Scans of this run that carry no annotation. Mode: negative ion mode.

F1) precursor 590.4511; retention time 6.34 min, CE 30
peaks <- data.frame(moz = c(93.017, 112.985, 202.901, 220.168, 220.897, 378.312, 522.748, 572.442, 590.451),
  int = c(9, 18, 9, 9, 9, 9, 10, 14, 100))

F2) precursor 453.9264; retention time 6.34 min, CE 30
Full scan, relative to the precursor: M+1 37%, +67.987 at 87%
peaks <- data.frame(moz = c(112.986, 113.989, 340.372, 388.152, 411.358),
  int = c(100, 39, 10, 10, 8))

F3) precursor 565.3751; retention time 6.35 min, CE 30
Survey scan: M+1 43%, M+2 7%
peaks <- data.frame(moz = c(81.061, 103.015, 148.819, 148.824, 148.830, 148.837, 148.843, 148.848, 157.012, 163.026, 230.991, 361.164, 371.121),
  int = c(24, 22, 51, 39, 100, 60, 53, 56, 36, 25, 27, 30, 24))

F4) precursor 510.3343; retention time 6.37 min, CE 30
peaks <- data.frame(moz = c(91.025, 136.921, 406.955, 406.984, 510.334),
  int = c(5, 5, 7, 7, 100))

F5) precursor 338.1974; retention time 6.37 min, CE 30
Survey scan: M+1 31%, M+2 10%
peaks <- data.frame(moz = c(77.050, 118.096, 119.834, 146.098, 148.809, 148.816, 148.823, 148.830, 148.838, 148.845, 148.851, 148.858, 210.031, 221.155, 235.122, 240.976, 285.100),
  int = c(24, 23, 27, 25, 40, 58, 53, 100, 84, 73, 52, 38, 26, 64, 67, 28, 22))

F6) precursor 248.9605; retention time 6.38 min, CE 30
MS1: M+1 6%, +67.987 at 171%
peaks <- data.frame(moz = c(75.540, 112.986, 146.158, 151.222, 173.484, 173.492),
  int = c(3, 100, 2, 3, 6, 6))

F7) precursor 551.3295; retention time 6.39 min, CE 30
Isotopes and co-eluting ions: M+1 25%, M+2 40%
peaks <- data.frame(moz = c(178.115, 193.049, 215.780, 277.123, 279.234, 331.154, 347.221, 493.876),
  int = c(8, 7, 8, 100, 11, 8, 10, 7))

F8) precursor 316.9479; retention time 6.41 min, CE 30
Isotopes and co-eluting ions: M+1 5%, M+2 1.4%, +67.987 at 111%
peaks <- data.frame(moz = c(112.986, 180.912),
  int = c(100, 1))

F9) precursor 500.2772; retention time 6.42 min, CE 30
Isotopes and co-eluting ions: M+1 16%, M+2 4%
peaks <- data.frame(moz = c(79.957, 114.860, 208.228, 219.845, 283.264, 284.268, 355.936, 409.503, 420.321, 437.509, 500.277),
  int = c(3, 1, 1, 2, 20, 46, 1, 1, 2, 1, 100))

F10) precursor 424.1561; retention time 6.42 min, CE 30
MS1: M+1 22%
peaks <- data.frame(moz = c(84.990, 99.926, 100.934, 116.928, 144.923, 313.003, 353.050, 379.159),
  int = c(9, 59, 100, 28, 13, 8, 9, 39))

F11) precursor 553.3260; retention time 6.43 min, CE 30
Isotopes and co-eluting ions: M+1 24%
peaks <- data.frame(moz = c(81.996, 273.953, 276.936, 277.123, 420.370),
  int = c(23, 29, 24, 100, 30))

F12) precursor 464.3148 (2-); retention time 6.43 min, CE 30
peaks <- data.frame(moz = c(135.789, 140.011, 148.811, 148.818, 148.826, 148.834, 148.841, 148.848, 148.856, 159.170, 173.487, 177.362, 191.946, 196.038, 229.608, 404.255, 464.316, 710.715),
  int = c(10, 10, 17, 23, 24, 51, 22, 18, 10, 9, 31, 10, 34, 23, 10, 11, 100, 10))

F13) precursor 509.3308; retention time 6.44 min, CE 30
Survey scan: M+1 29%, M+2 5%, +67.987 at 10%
peaks <- data.frame(moz = c(96.960, 174.956, 304.913, 431.398, 509.331),
  int = c(2, 5, 5, 2, 100))

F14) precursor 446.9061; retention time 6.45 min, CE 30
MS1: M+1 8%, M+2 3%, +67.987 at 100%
peaks <- data.frame(moz = c(102.941, 136.973, 146.961, 152.052, 174.956, 242.944, 243.918, 266.885, 277.959),
  int = c(2, 2, 5, 2, 100, 8, 2, 2, 2))

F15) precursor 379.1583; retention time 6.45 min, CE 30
peaks <- data.frame(moz = c(76.071, 99.926, 100.934, 116.929, 125.117, 146.961, 174.956, 242.861, 307.367, 317.159, 343.138, 379.159),
  int = c(2, 10, 7, 22, 2, 21, 100, 3, 2, 5, 3, 9))

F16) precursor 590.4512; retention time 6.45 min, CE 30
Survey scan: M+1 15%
peaks <- data.frame(moz = c(95.093, 112.985, 130.067, 138.048, 239.798, 416.279, 440.195, 474.366, 554.432, 572.441, 590.451),
  int = c(6, 16, 7, 6, 6, 7, 8, 7, 9, 16, 100))

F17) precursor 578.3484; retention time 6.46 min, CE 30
peaks <- data.frame(moz = c(88.062, 88.924, 148.814, 148.820, 148.825, 148.831, 148.838, 148.844, 148.849, 149.068, 357.091, 417.479, 435.014, 455.264, 510.335),
  int = c(16, 18, 29, 31, 31, 100, 41, 33, 36, 22, 21, 19, 19, 20, 34))

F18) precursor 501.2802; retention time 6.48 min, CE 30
peaks <- data.frame(moz = c(84.984, 92.928, 102.956, 160.976, 193.080, 228.903, 283.265, 284.267, 285.271, 479.863, 501.275),
  int = c(3, 10, 11, 4, 3, 6, 43, 12, 13, 4, 100))

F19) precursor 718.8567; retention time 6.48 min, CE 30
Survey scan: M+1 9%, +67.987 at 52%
peaks <- data.frame(moz = c(94.975, 150.039, 174.956, 242.944, 310.931, 500.414),
  int = c(11, 12, 88, 100, 34, 13))

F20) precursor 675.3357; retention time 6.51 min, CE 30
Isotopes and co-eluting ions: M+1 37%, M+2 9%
peaks <- data.frame(moz = c(91.898, 100.934, 112.986, 154.818, 158.975, 203.104, 216.873, 249.820, 250.312, 267.732, 368.651, 395.483, 452.729, 489.282, 545.120),
  int = c(7, 100, 7, 6, 59, 6, 6, 6, 6, 6, 6, 7, 6, 7, 6))

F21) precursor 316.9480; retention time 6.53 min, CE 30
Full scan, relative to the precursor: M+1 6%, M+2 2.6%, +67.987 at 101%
peaks <- data.frame(moz = c(112.985),
  int = c(100))

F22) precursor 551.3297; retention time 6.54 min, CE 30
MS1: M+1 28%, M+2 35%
peaks <- data.frame(moz = c(89.947, 255.233, 277.123, 327.296),
  int = c(14, 20, 100, 15))

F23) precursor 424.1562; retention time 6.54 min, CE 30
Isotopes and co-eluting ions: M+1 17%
peaks <- data.frame(moz = c(78.029, 94.032, 99.926, 100.934, 116.928, 139.058, 241.814, 361.147, 373.787, 379.159),
  int = c(8, 9, 45, 100, 22, 12, 10, 12, 10, 37))

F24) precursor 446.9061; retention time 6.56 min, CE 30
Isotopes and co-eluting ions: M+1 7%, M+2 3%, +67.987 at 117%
peaks <- data.frame(moz = c(143.035, 146.961, 174.956, 242.944, 255.833, 403.883),
  int = c(2, 5, 100, 9, 2, 2))

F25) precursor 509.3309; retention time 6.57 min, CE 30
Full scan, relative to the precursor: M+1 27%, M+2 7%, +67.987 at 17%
peaks <- data.frame(moz = c(85.962, 96.960, 108.942, 121.056, 136.972, 171.795, 174.956, 175.877, 509.331),
  int = c(3, 5, 3, 3, 3, 3, 4, 3, 100))

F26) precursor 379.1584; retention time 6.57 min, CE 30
peaks <- data.frame(moz = c(81.019, 89.045, 99.926, 100.933, 109.084, 114.973, 116.928, 118.075, 146.961, 152.884, 159.156, 174.223, 174.956, 250.313, 259.015, 379.159),
  int = c(3, 3, 6, 6, 2, 3, 16, 2, 23, 3, 2, 2, 100, 3, 3, 7))

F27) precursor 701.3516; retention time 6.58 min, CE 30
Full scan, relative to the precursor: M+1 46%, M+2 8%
peaks <- data.frame(moz = c(76.928, 100.934, 112.986, 158.975, 174.993, 251.979, 323.765, 378.704),
  int = c(2, 100, 2, 65, 2, 2, 2, 2))

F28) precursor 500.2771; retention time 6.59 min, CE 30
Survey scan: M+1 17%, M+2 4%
peaks <- data.frame(moz = c(246.042, 283.265, 284.268, 299.892, 420.320, 500.277),
  int = c(2, 18, 40, 2, 3, 100))

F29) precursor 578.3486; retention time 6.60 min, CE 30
peaks <- data.frame(moz = c(86.018, 146.082, 155.835, 190.804, 195.806, 208.936, 238.933, 274.863, 277.123, 278.126, 303.214, 343.274, 350.287, 374.861, 406.875, 510.333),
  int = c(9, 14, 9, 9, 9, 9, 9, 10, 100, 63, 12, 9, 10, 9, 10, 14))

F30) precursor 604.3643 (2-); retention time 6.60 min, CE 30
peaks <- data.frame(moz = c(135.147, 146.550, 170.013, 173.487, 178.441, 186.856, 196.102, 230.144, 272.884, 280.210, 407.797, 560.410, 573.093, 845.262, 987.266),
  int = c(11, 11, 12, 100, 10, 11, 12, 12, 12, 12, 11, 13, 11, 13, 14))

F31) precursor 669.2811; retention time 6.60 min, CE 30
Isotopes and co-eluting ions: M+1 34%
peaks <- data.frame(moz = c(82.982, 101.859, 126.905, 151.096, 169.061, 192.929, 223.814, 319.653, 333.085, 498.842, 620.360),
  int = c(2, 2, 100, 2, 2, 5, 2, 2, 3, 3, 2))

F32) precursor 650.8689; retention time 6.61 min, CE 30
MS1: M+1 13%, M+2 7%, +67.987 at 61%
peaks <- data.frame(moz = c(91.881, 136.952, 174.956, 199.207, 240.091, 242.944, 310.931, 375.804, 411.253, 590.391, 606.050),
  int = c(7, 7, 100, 6, 9, 91, 18, 8, 7, 7, 7))

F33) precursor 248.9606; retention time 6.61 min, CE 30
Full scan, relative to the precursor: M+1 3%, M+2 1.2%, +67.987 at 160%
peaks <- data.frame(moz = c(80.734, 81.897, 84.990, 112.986, 172.341, 173.489, 208.403),
  int = c(2, 2, 2, 100, 3, 17, 3))

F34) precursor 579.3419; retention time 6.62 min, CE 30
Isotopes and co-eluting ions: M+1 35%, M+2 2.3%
peaks <- data.frame(moz = c(102.957, 112.986, 116.980, 146.082, 170.944, 180.973, 201.903, 217.119, 238.932, 248.961, 260.079, 277.123, 278.126, 279.119, 281.249, 303.786, 306.919, 418.756),
  int = c(87, 37, 6, 8, 21, 10, 6, 10, 49, 11, 6, 100, 8, 7, 11, 8, 7, 7))

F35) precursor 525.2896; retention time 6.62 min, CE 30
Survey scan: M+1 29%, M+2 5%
peaks <- data.frame(moz = c(152.829, 160.149, 263.993, 272.336, 276.853, 309.280, 329.934, 365.001, 408.254, 525.290),
  int = c(4, 3, 4, 4, 4, 52, 3, 4, 3, 100))

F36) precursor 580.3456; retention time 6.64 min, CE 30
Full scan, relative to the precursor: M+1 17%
peaks <- data.frame(moz = c(98.002, 102.957, 148.810, 148.816, 148.822, 148.828, 148.834, 148.841, 148.846, 148.852, 168.986, 176.130, 263.251, 277.123, 278.126, 381.709, 396.004, 402.346),
  int = c(18, 50, 34, 40, 31, 32, 100, 40, 38, 37, 18, 18, 18, 54, 33, 20, 19, 26))

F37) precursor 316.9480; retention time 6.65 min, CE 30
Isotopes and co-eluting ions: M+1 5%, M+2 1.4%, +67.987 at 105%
peaks <- data.frame(moz = c(112.986),
  int = c(100))

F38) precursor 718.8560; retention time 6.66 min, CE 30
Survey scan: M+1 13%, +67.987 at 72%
peaks <- data.frame(moz = c(95.948, 113.006, 159.935, 174.956, 177.959, 242.944, 310.931, 425.316, 655.741),
  int = c(9, 9, 11, 50, 9, 100, 20, 11, 11))

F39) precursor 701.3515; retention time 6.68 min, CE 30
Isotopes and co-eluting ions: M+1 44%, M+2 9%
peaks <- data.frame(moz = c(100.934, 112.986, 115.920, 128.984, 158.976, 169.155, 221.183, 253.984, 303.832, 399.345, 428.274, 462.898, 633.708, 639.928, 671.501, 671.563),
  int = c(100, 2, 3, 2, 64, 2, 2, 2, 2, 2, 2, 2, 2, 2, 2, 2))

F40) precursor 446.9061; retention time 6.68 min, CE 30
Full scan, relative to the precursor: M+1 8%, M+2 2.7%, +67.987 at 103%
peaks <- data.frame(moz = c(90.102, 146.961, 174.956, 242.944, 393.398),
  int = c(2, 4, 100, 8, 2))

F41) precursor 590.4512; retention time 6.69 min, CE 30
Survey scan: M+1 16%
peaks <- data.frame(moz = c(76.011, 105.892, 112.985, 135.867, 150.914, 249.153, 277.123, 279.119, 280.122, 345.001, 348.905, 423.049, 572.441, 590.451),
  int = c(5, 5, 16, 6, 6, 7, 8, 6, 7, 6, 7, 8, 14, 100))

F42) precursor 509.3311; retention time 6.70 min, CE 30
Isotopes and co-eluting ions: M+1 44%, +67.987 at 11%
peaks <- data.frame(moz = c(91.031, 95.083, 120.932, 174.956, 187.835, 304.915, 509.331),
  int = c(6, 7, 7, 9, 7, 17, 100))

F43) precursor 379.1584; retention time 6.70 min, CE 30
peaks <- data.frame(moz = c(79.050, 99.926, 100.933, 116.929, 128.934, 134.157, 146.961, 148.813, 148.818, 148.824, 148.830, 148.837, 148.842, 148.848, 174.956, 379.159),
  int = c(2, 4, 4, 13, 2, 3, 23, 5, 3, 6, 10, 8, 5, 4, 100, 6))

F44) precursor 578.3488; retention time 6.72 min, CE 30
peaks <- data.frame(moz = c(112.985, 147.958, 152.119, 277.123, 278.125, 550.303),
  int = c(13, 11, 12, 100, 44, 11))

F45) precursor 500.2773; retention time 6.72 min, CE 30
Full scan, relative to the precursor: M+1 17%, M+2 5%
peaks <- data.frame(moz = c(98.114, 209.817, 237.254, 275.127, 283.264, 284.268, 311.295, 397.002, 500.277),
  int = c(3, 3, 3, 3, 20, 35, 5, 3, 100))

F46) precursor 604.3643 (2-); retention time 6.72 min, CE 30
peaks <- data.frame(moz = c(91.933, 173.483, 173.493, 174.239, 184.846, 233.180, 278.561, 308.521, 326.086, 326.887, 357.461, 468.305, 478.451, 504.568, 519.562, 681.014, 887.061, 1041.394),
  int = c(27, 60, 100, 26, 26, 28, 29, 32, 27, 27, 26, 42, 28, 28, 29, 31, 32, 33))

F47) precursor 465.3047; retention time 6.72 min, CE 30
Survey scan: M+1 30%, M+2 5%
peaks <- data.frame(moz = c(96.960, 465.305),
  int = c(17, 100))

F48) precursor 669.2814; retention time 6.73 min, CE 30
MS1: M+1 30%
peaks <- data.frame(moz = c(103.911, 112.985, 126.905, 148.807, 148.815, 148.822, 148.830, 148.839, 148.846, 148.854, 347.026, 350.311, 465.266, 465.305, 529.258, 533.289, 624.042, 638.978),
  int = c(2, 3, 61, 4, 5, 7, 14, 8, 8, 5, 3, 3, 4, 100, 3, 3, 3, 3))

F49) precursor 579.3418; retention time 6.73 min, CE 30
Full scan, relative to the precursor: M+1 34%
peaks <- data.frame(moz = c(79.963, 102.957, 112.985, 130.033, 146.082, 170.944, 180.973, 238.932, 277.123, 279.119, 287.338, 306.919, 308.717, 407.196, 545.217),
  int = c(8, 100, 22, 9, 9, 23, 12, 58, 84, 10, 7, 8, 8, 8, 7))

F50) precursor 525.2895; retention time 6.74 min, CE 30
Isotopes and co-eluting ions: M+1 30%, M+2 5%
peaks <- data.frame(moz = c(261.159, 309.280, 330.760, 429.960, 465.303, 525.290),
  int = c(3, 47, 3, 3, 16, 100))

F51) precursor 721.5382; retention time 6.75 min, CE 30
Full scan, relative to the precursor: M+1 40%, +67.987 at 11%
peaks <- data.frame(moz = c(127.051, 151.114, 175.810, 206.886, 210.001, 242.181, 306.997, 334.210, 343.011, 465.306, 690.753, 721.537),
  int = c(21, 12, 12, 11, 10, 10, 11, 12, 12, 21, 12, 100))

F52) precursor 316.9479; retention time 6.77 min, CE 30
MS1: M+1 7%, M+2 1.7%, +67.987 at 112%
peaks <- data.frame(moz = c(112.985, 173.488),
  int = c(100, 5))

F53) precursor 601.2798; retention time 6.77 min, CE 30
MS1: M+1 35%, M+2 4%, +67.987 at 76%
peaks <- data.frame(moz = c(96.960, 137.138, 146.093, 192.929, 223.767, 352.172, 465.305, 465.344, 533.292),
  int = c(1, 1, 1, 3, 1, 1, 100, 2, 5))

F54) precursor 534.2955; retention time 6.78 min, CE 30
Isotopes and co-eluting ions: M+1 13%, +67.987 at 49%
peaks <- data.frame(moz = c(96.960, 265.882, 309.882, 465.305, 466.270, 466.308),
  int = c(5, 2, 2, 4, 4, 100))

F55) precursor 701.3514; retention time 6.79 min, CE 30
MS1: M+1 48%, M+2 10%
peaks <- data.frame(moz = c(100.934, 121.938, 127.051, 129.887, 158.976, 210.913, 233.892, 421.271, 465.503),
  int = c(100, 2, 3, 2, 67, 3, 3, 4, 3))

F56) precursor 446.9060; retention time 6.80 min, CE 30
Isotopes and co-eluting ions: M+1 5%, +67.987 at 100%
peaks <- data.frame(moz = c(146.961, 174.956, 242.944, 305.949, 336.663),
  int = c(5, 100, 10, 2, 2))

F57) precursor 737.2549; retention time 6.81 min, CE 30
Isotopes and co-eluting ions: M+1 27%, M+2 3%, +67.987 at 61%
peaks <- data.frame(moz = c(137.918, 209.117, 266.156, 272.249, 339.982, 465.305, 533.292, 658.024),
  int = c(3, 3, 3, 3, 3, 100, 17, 3))

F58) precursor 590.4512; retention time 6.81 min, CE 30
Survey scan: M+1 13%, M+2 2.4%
peaks <- data.frame(moz = c(87.985, 98.011, 112.986, 205.778, 237.995, 275.818, 279.120, 407.249, 448.406, 572.443, 590.452),
  int = c(5, 6, 16, 6, 6, 6, 7, 7, 6, 22, 100))

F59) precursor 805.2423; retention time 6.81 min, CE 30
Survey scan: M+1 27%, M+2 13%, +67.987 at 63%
peaks <- data.frame(moz = c(112.986, 161.797, 164.078, 171.990, 204.090, 317.978, 407.325, 465.305, 533.292, 541.394, 710.654),
  int = c(6, 5, 6, 5, 5, 5, 6, 100, 16, 5, 6))

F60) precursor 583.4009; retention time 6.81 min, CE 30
peaks <- data.frame(moz = c(92.106, 114.874, 138.124, 174.956, 242.944, 286.085, 310.930, 357.092, 530.217, 583.401),
  int = c(7, 6, 6, 100, 65, 20, 11, 7, 8, 73))

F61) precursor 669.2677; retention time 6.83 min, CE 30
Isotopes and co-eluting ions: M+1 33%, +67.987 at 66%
peaks <- data.frame(moz = c(81.873, 113.954, 126.905, 137.092, 172.993, 192.929, 228.888, 460.077, 465.266, 465.305, 533.292, 595.645),
  int = c(2, 2, 26, 2, 2, 2, 2, 2, 3, 100, 6, 2))

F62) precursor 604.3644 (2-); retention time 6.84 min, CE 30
peaks <- data.frame(moz = c(85.657, 85.973, 118.581, 168.365, 173.486, 266.566, 379.720, 409.870, 437.764, 454.196, 468.305, 493.475, 526.802, 667.518, 941.866),
  int = c(31, 32, 33, 29, 100, 31, 29, 31, 29, 31, 48, 30, 30, 34, 33))

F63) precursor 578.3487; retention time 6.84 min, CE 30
peaks <- data.frame(moz = c(143.823, 189.928, 277.124, 278.127, 291.020, 466.312),
  int = c(30, 31, 100, 35, 31, 36))

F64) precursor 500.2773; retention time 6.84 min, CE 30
peaks <- data.frame(moz = c(75.991, 79.957, 135.985, 148.817, 148.833, 148.871, 283.266, 284.268, 311.296, 500.277),
  int = c(4, 7, 5, 11, 28, 5, 19, 49, 27, 100))

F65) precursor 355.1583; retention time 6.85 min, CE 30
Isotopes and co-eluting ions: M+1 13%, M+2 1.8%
peaks <- data.frame(moz = c(78.060, 84.939, 86.954, 99.926, 100.934, 116.928, 186.110, 188.045, 225.222, 231.789, 269.212, 281.160, 283.174, 293.158, 309.152, 311.169, 337.148, 355.158),
  int = c(1, 20, 1, 13, 26, 100, 1, 1, 3, 1, 2, 1, 2, 13, 1, 26, 4, 51))

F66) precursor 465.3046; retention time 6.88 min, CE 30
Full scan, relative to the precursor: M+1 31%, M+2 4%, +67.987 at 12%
peaks <- data.frame(moz = c(96.960, 465.305),
  int = c(15, 100))

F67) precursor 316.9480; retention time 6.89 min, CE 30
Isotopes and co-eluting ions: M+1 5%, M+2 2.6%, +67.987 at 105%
peaks <- data.frame(moz = c(112.986, 126.905),
  int = c(100, 1))

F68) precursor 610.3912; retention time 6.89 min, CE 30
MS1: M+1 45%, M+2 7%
peaks <- data.frame(moz = c(99.925, 100.933, 111.096, 116.928, 136.115, 211.088, 293.158, 298.064, 298.249, 311.168, 351.894, 355.158, 355.185),
  int = c(1, 2, 1, 15, 1, 1, 2, 1, 1, 8, 1, 100, 1))

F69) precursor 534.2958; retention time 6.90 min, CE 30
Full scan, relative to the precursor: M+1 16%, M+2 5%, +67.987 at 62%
peaks <- data.frame(moz = c(96.960, 103.992, 138.892, 214.217, 236.267, 466.270, 466.308),
  int = c(3, 3, 3, 3, 3, 3, 100))

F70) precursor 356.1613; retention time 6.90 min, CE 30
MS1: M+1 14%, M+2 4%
peaks <- data.frame(moz = c(84.938, 85.939, 99.926, 100.933, 101.933, 116.928, 117.929, 148.811, 148.818, 148.826, 148.835, 148.843, 148.851, 185.239, 294.161, 312.171, 338.149, 356.161),
  int = c(21, 15, 55, 25, 15, 100, 78, 10, 18, 17, 28, 14, 12, 6, 20, 44, 7, 86))

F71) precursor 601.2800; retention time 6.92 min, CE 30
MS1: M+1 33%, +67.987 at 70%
peaks <- data.frame(moz = c(78.959, 107.991, 112.985, 192.929, 202.231, 415.854, 465.266, 465.305, 516.741, 533.291),
  int = c(2, 2, 2, 3, 2, 2, 3, 100, 2, 7))

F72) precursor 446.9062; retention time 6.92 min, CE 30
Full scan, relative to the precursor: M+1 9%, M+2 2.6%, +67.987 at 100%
peaks <- data.frame(moz = c(83.905, 94.018, 101.850, 125.859, 146.961, 174.956, 197.972, 207.906, 242.944),
  int = c(1, 1, 2, 1, 6, 100, 1, 1, 7))

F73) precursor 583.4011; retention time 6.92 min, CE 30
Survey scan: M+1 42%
peaks <- data.frame(moz = c(153.894, 174.956, 242.943, 271.867, 286.085, 310.931, 407.026, 419.351, 503.608, 537.755, 583.401),
  int = c(2, 37, 23, 2, 34, 3, 3, 3, 2, 3, 100))

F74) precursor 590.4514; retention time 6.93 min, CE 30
peaks <- data.frame(moz = c(112.985, 199.884, 204.219, 241.032, 407.047, 512.292, 572.440, 590.451),
  int = c(19, 7, 7, 6, 7, 7, 14, 100))

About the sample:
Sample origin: Helicoverpa armigera
Mass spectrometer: Thermo Fusion Tribrid Orbitrap
Preparation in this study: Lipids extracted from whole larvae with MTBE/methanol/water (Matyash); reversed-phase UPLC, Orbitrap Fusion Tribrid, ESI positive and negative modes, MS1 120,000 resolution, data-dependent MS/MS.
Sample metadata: method: negative mode; material: whole larvae; time: mid response (12-24 h); treatment: artificial diet with rCanPI-7 protease inhibitor; medium: artificial diet
Study: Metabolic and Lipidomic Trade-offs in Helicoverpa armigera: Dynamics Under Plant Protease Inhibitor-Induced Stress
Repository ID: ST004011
